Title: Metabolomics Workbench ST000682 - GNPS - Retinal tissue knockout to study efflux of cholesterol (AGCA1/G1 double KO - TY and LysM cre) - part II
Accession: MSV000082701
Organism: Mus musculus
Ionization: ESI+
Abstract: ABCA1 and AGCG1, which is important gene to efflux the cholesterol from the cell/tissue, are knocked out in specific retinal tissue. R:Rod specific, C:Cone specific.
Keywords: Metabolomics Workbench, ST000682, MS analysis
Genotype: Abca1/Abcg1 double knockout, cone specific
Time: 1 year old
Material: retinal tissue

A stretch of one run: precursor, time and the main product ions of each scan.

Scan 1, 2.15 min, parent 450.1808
433.155	999
428.375	535
399.309	384
377.094	78
244.996	40
321.029	38
147.116	36
450.179	26
411.180	22
369.300	20

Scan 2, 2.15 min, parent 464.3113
433.156	999
428.371	311
399.311	177
464.315	147
377.092	85
171.137	58
244.998	53
321.029	51
88.114	42
147.117	36

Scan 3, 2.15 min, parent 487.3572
433.154	999
487.360	492
428.376	273
464.318	258
399.308	181
235.111	167
281.069	114
217.099	97
292.302	83
171.140	79
377.092	59
464.432	57
310.309	45
151.053	36
446.302	34
321.030	32
431.162	25

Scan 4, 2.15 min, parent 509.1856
433.152	999
487.359	963
487.234	949
509.186	879
464.318	292
235.110	284
428.374	272
281.071	199
399.307	160
217.100	153
492.228	101
453.117	92
223.052	83
464.440	76
321.030	67
380.100	54
377.089	54
446.310	50
151.051	48
245.002	47
279.115	40
310.307	40
292.295	37
271.207	31
171.139	31
215.147	29
379.100	29
411.180	28

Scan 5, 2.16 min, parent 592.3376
592.335	999
509.190	726
433.153	638
487.363	605
487.238	558
464.316	176
59.064	162
281.073	106
235.110	103
453.125	98
428.366	88
321.039	85
223.056	83
217.100	77
509.244	77
464.437	66
380.102	57
399.310	55
428.385	52
335.182	47
313.205	45
279.115	44
119.087	43
377.096	40
292.304	37
492.238	36
271.209	36
323.042	35

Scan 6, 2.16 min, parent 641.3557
592.343	999
509.190	686
433.158	433
487.236	375
487.356	337
111.092	149
641.355	132
235.109	92
487.390	90
464.314	84
223.055	83
551.446	77
399.305	77
321.031	71
453.128	59
380.094	57
281.069	53
436.165	52
592.431	49
428.379	49
592.137	47
592.183	47
428.400	45
217.099	44
313.201	43
533.291	43
435.163	42
453.113	39

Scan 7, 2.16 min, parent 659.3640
592.338	999
129.103	816
487.363	622
487.239	468
433.153	457
509.186	401
509.214	254
464.322	188
641.364	140
659.366	138
428.384	93
453.129	90
399.317	83
217.093	75
464.443	71
592.197	67
235.112	65
492.222	64
513.088	56
281.067	56
436.164	55
313.207	54
428.359	53
641.385	52
551.417	52
279.123	51
87.056	50
495.075	48

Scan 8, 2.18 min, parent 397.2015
195.122	999
377.327	844
394.352	565
119.086	123
314.207	102
397.199	94
133.086	90
177.113	66
332.221	42
151.096	37
313.204	30

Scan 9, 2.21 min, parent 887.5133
716.552	999
503.304	179
399.307	161
531.273	24
699.524	22

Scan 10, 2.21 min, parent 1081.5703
716.546	999
399.305	343
503.305	118
887.523	50
1081.570	41
846.625	39
533.281	32
532.276	30
531.272	24

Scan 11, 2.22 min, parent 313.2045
301.142	999
301.211	667
149.023	140
91.054	91
313.207	54
205.087	31

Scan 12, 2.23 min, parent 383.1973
383.199	999
355.283	948
313.205	147
331.216	113
301.210	89
119.086	76
301.141	68
373.216	52
83.050	36
333.300	34
350.333	34
147.115	27
211.052	27
147.081	22
373.250	21

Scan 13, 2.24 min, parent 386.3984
386.400	999
383.200	370
355.284	220
383.331	75
313.207	31
301.215	30
331.215	29
301.144	16
211.053	13
319.262	12
298.348	12
134.117	12
72.083	10
119.086	10
373.259	10
369.302	9
350.320	9
147.118	8
195.039	8

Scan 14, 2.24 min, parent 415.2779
386.400	999
313.206	761
401.269	580
415.281	418
331.217	367
355.218	184
383.202	166
295.194	160
119.086	112
355.281	109
373.229	91
401.319	82
373.262	37
383.318	25

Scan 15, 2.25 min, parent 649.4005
633.458	999
589.327	342
573.418	342
589.425	251
591.427	55
553.261	43
355.283	37
569.234	37

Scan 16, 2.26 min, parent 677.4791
677.485	999
649.424	795
633.459	500
573.416	160
589.330	151
589.425	125
553.262	32
591.429	24
557.447	16
355.285	16

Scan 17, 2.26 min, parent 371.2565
59.063	999
371.262	580
354.317	163
336.302	113
129.054	102
227.196	93
147.069	82
259.193	80
336.311	68
145.015	60
222.914	55
199.117	52
71.085	42
222.803	37
57.075	28

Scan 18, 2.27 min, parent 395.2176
149.022	999
391.282	382
371.256	324
391.354	240
167.034	127
378.332	117
196.124	81
371.160	80
195.122	78
313.209	65
279.157	59
371.196	48
133.086	46
391.249	45
354.237	45
391.204	39
177.113	39
372.245	33
373.297	30
331.229	27
133.065	25
89.060	24
372.198	24
171.028	24
391.228	23
349.193	22
134.092	21
295.186	21

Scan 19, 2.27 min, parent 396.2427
313.206	999
331.216	522
295.194	175
355.217	120
373.227	83
336.220	52
371.258	50
391.291	47
354.232	37
391.349	36
149.023	31
378.330	21

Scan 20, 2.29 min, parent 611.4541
586.480	999
584.474	992
551.435	371
313.205	298
371.227	222
331.216	155
373.231	129
372.230	92
524.373	58
295.195	47
569.452	42
567.446	42
355.220	22
177.113	21

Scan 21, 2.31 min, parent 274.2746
274.275	999
266.171	812
266.150	181
149.023	113
59.068	107
249.179	87
150.024	79
99.081	74
131.073	63
231.160	56
173.124	49
141.035	44
232.058	28

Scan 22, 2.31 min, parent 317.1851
274.276	999
266.169	549
317.188	466
266.157	159
149.027	103
215.130	99
59.063	91
139.110	90
173.128	89
274.161	84
257.211	81
249.172	80
143.157	61
299.232	58
211.165	49
151.046	42
145.100	41
257.135	27
193.123	23

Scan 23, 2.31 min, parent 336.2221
313.203	999
274.274	883
317.113	727
331.222	586
266.178	550
317.189	523
317.133	288
295.191	217
331.205	214
336.224	206
151.099	173
173.130	148
317.241	100
317.266	100
301.125	97
274.223	93
317.091	75
161.081	71
149.019	69
56.969	64
59.059	54
300.244	49
123.084	47
274.122	46
55.064	42
133.060	32
67.059	23
266.141	23

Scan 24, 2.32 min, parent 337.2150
59.063	999
313.209	217
317.118	190
331.214	140
266.175	82
317.190	56
274.281	56
314.209	49
317.221	42
317.174	34
274.261	22
119.083	21

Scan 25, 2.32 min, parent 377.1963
313.206	999
331.222	583
354.251	521
337.217	387
317.110	339
377.200	307
317.189	297
274.270	175
337.268	164
295.200	131
336.239	121
337.147	101
336.130	88
354.292	86
337.283	81
336.344	81
336.173	80
336.220	80
337.107	78
274.976	77
292.982	75
359.254	73
181.124	66
354.352	62
314.215	57
354.332	57
274.170	55
131.086	50

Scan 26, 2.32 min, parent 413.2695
313.203	999
413.270	912
337.219	529
331.214	515
377.304	313
274.274	240
317.117	224
354.238	220
377.196	219
336.124	154
354.276	145
295.199	144
354.340	141
317.184	139
377.226	135
336.220	134
377.268	129
59.063	128
336.198	127
337.257	124
377.334	97
395.206	88
274.976	84
314.207	74
309.228	74
292.988	67
336.247	67
396.258	62

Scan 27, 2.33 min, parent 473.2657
413.271	999
59.063	937
473.265	837
313.206	611
331.217	476
377.297	393
377.197	293
337.236	232
413.324	165
371.172	134
337.215	126
317.119	123
395.131	118
336.212	109
317.190	106
301.137	104
377.261	97
354.219	92
355.247	88
274.280	84
413.349	79
297.065	71
319.293	69
413.187	63
292.985	62
396.262	62
377.326	60
377.117	60

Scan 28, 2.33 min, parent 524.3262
184.073	999
506.360	485
104.108	204
341.305	68
473.267	54
522.706	46
124.999	43
258.108	32
86.098	32
413.272	30
447.285	26

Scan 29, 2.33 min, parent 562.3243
524.373	999
184.073	403
506.357	160
562.328	142
341.305	28

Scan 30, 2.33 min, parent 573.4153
524.372	999
562.330	260
184.073	152
506.362	142
562.382	93
573.415	45
341.307	29
503.261	26

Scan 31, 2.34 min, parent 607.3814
524.373	999
562.330	119
506.362	104
184.073	93
582.432	84
562.385	61
573.428	51

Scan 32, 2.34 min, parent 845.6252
524.369	999
607.414	395
562.330	136
184.075	71
506.359	66
582.431	56
503.258	39
562.369	35
573.402	29
582.383	25
573.342	22

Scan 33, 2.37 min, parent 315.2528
311.256	999
289.263	567
149.022	348
189.128	149
311.202	123
151.025	94
59.062	80
294.202	76
219.181	66
281.182	64
206.085	64
150.033	62
149.065	62
279.155	53
149.130	46
203.133	45
139.109	45
306.236	44
289.176	43
150.024	43
221.115	42
279.221	42
289.285	42
277.168	42
306.311	33
294.169	33
155.079	32
227.212	29

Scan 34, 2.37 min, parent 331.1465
235.148	999
331.145	934
220.124	879
311.256	847
289.255	583
149.025	356
150.027	276
205.100	208
294.208	188
289.277	181
315.187	157
236.129	136
311.183	134
315.241	130
203.136	126
189.127	124
314.147	117
289.202	114
91.055	102
147.080	96
221.114	95
59.063	90
311.286	84
225.065	80
281.163	80
207.096	79
311.204	75
206.087	74

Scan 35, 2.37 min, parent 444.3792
235.148	999
220.124	893
331.149	797
311.255	487
289.255	260
59.063	210
331.210	209
205.103	160
236.122	128
279.164	119
315.180	107
149.023	106
281.171	98
206.092	93
294.197	92
219.113	85
331.257	82
313.132	71
208.120	68
314.148	67
223.140	67
234.143	55
315.222	48
223.160	47
251.148	43
150.031	41
251.136	39
203.138	38

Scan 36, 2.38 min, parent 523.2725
235.146	999
523.277	945
331.146	819
59.063	558
220.124	500
237.166	246
223.152	163
311.254	154
465.319	135
444.381	133
299.122	96
281.115	93
465.349	89
465.228	79
225.064	70
444.276	69
251.144	69
205.101	61
289.248	58
289.275	57
465.204	55
223.140	53
197.072	40
314.160	39
331.216	39
311.298	38
331.192	35
178.073	34

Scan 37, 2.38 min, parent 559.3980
545.402	999
540.446	910
327.202	306
523.424	80
559.397	68
177.117	24
59.063	24

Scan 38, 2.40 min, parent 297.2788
149.023	999
235.169	552
150.027	502
206.090	257
220.129	181
179.106	156
280.172	114
205.090	105
220.117	104
122.028	59
235.146	58
57.072	40
256.254	38
127.082	33
190.075	33
189.067	33
256.277	28
255.136	28
219.108	26
205.116	25
113.053	25
163.143	23
89.118	22
141.089	21

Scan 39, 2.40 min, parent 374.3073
366.264	999
199.109	378
324.196	365
366.302	266
357.304	263
366.211	228
279.091	199
324.240	179
235.172	152
59.064	130
159.060	125
241.115	123
324.215	107
289.202	101
123.079	88
149.037	73
147.117	72
219.054	59
366.243	57
205.087	57
129.089	45
324.146	36
324.261	36
307.230	35
197.182	28

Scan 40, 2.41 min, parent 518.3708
496.420	999
283.176	617
479.395	188
492.346	162
177.112	72
381.299	68
159.065	62
133.085	60
483.368	44
239.149	27
441.316	24

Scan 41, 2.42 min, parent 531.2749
496.420	999
531.273	768
119.085	637
283.174	519
518.358	290
133.064	181
492.346	173
479.393	170
381.302	120
397.202	94
483.368	74
159.063	58
411.184	56
263.130	47
235.146	42
307.112	41
177.112	34
245.137	32
441.318	31
227.126	29
279.114	25

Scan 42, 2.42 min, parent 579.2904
531.275	999
301.141	942
496.419	929
283.173	304
518.360	209
492.346	141
381.300	123
119.085	97
133.064	89
263.131	84
479.397	81
397.202	80
483.355	67
279.119	62
307.120	57
518.417	50
411.177	42
235.148	36
441.330	32
245.138	29
496.348	27
531.384	27
313.271	21
243.102	21
177.113	20

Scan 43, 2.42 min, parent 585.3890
301.140	999
531.272	656
496.420	471
585.390	391
220.176	264
219.174	205
579.292	157
283.174	137
371.226	134
518.354	117
372.232	104
479.392	97
221.180	92
492.345	83
133.085	78
177.112	53
397.196	50
568.438	48
483.365	47
381.298	43
568.460	43
263.126	40
531.365	40
579.379	39
579.334	37
59.061	33
518.400	33
411.179	33

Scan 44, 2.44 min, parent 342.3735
342.372	999
256.261	196
301.141	116
239.140	21
325.315	18
163.077	14
72.082	13
90.093	13
256.165	6
283.263	5
214.118	5
172.982	5
239.087	5

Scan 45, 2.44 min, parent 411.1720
342.373	999
256.264	103
411.172	102
301.142	96
325.308	22

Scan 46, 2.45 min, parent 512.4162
501.375	999
504.307	212
482.323	209
461.265	141
341.307	107
443.253	46
464.311	43
512.410	25
327.200	25
342.381	23

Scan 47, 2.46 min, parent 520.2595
501.375	999
482.324	205
504.307	188
377.090	168
503.233	148
433.157	134
461.268	129
520.265	99
341.305	84
321.027	65
512.414	60
327.202	40
443.259	37
512.304	37
464.319	34
147.021	25
469.348	21
464.299	20

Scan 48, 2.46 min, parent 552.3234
501.374	999
377.092	381
503.231	325
433.157	241
461.268	224
552.324	221
504.306	212
482.319	167
520.268	146
321.031	143
341.299	118
464.319	78
88.113	75
512.401	65
520.352	46
147.025	41
447.192	38
165.029	32
327.199	27
520.385	25
223.052	23
504.363	23
512.429	22
477.222	20
477.238	20

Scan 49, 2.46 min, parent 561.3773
501.378	999
561.382	547
377.094	432
552.325	312
503.233	310
433.158	307
482.325	206
59.063	194
321.030	172
520.271	167
461.263	161
552.393	129
504.311	127
341.303	98
520.363	70
504.397	67
552.420	61
464.331	48
443.252	47
512.414	44
342.374	42
504.332	39
520.312	36
477.234	33
512.361	32
552.232	29
552.471	26
331.150	26

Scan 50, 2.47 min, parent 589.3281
589.329	999
219.174	563
584.388	538
220.177	403
59.062	262
583.388	176
584.473	166
567.443	37
371.232	19
203.142	14
163.111	13

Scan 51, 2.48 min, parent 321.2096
56.966	999
59.062	339
